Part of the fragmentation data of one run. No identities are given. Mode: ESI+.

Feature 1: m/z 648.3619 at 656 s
# M/Z|height
163.003|3
166.103|3
177.113|7
216.918|3
226.952|4
261.053|3
381.226|3
482.285|3
611.335|4
614.381|6
645.364|4
646.032|4
646.450|4
648.362|100

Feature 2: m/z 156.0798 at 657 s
# M/Z|height
78.035|10
80.048|10
91.053|9
104.051|21
111.087|5
113.108|7
115.053|8
115.085|8
120.055|6
127.055|5
128.061|30
128.082|8
154.064|8
156.080|100

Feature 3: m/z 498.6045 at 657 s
# M/Z|height
89.058|18
90.978|12
133.083|12
144.080|18
158.963|40
163.098|10
172.096|14
173.108|10
186.113|27
226.950|40
254.100|15
268.108|10
481.261|14
498.603|100

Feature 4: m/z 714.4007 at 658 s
# M/Z|height
89.060|5
133.086|6
177.112|7
210.122|3
216.924|3
221.138|3
226.950|3
648.358|3
648.869|4
670.372|3
680.427|3
711.430|3
712.387|3
714.402|100

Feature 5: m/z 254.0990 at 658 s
# M/Z|height
87.045|100
101.061|8
106.062|7
112.038|7
112.074|23
170.079|8
172.096|58
172.183|7
186.002|7
194.090|8
195.087|7
198.096|7
215.105|8
215.126|10

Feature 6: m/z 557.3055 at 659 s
# M/Z|height
89.060|7
133.085|13
144.075|7
158.964|8
166.090|4
177.111|12
188.102|4
210.115|4
216.922|6
226.949|8
232.127|3
288.149|3
513.280|7
557.306|100

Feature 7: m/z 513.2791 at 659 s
# M/Z|height
89.059|11
133.085|21
134.087|7
144.076|23
158.963|7
166.090|12
175.092|7
177.111|10
252.876|9
391.190|8
435.226|7
511.269|9
511.776|9
513.280|100

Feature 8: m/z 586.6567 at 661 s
# M/Z|height
89.060|19
133.086|57
144.075|68
158.960|19
166.090|50
177.112|52
188.104|16
200.948|16
210.118|27
265.168|16
280.298|17
493.243|14
542.970|25
586.656|100

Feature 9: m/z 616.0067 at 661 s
# M/Z|height
89.058|34
133.085|68
144.079|20
146.094|25
166.087|27
188.104|42
216.922|19
221.139|20
226.953|21
287.149|26
582.824|31
613.340|100
614.339|50
616.005|86

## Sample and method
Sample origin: Homo sapiens
Instrument: maXis (Bruker Daltonics maXis series)
Preparation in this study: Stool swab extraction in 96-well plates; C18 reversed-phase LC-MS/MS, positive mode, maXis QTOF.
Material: human stool
Dose: dilution factor 2
Data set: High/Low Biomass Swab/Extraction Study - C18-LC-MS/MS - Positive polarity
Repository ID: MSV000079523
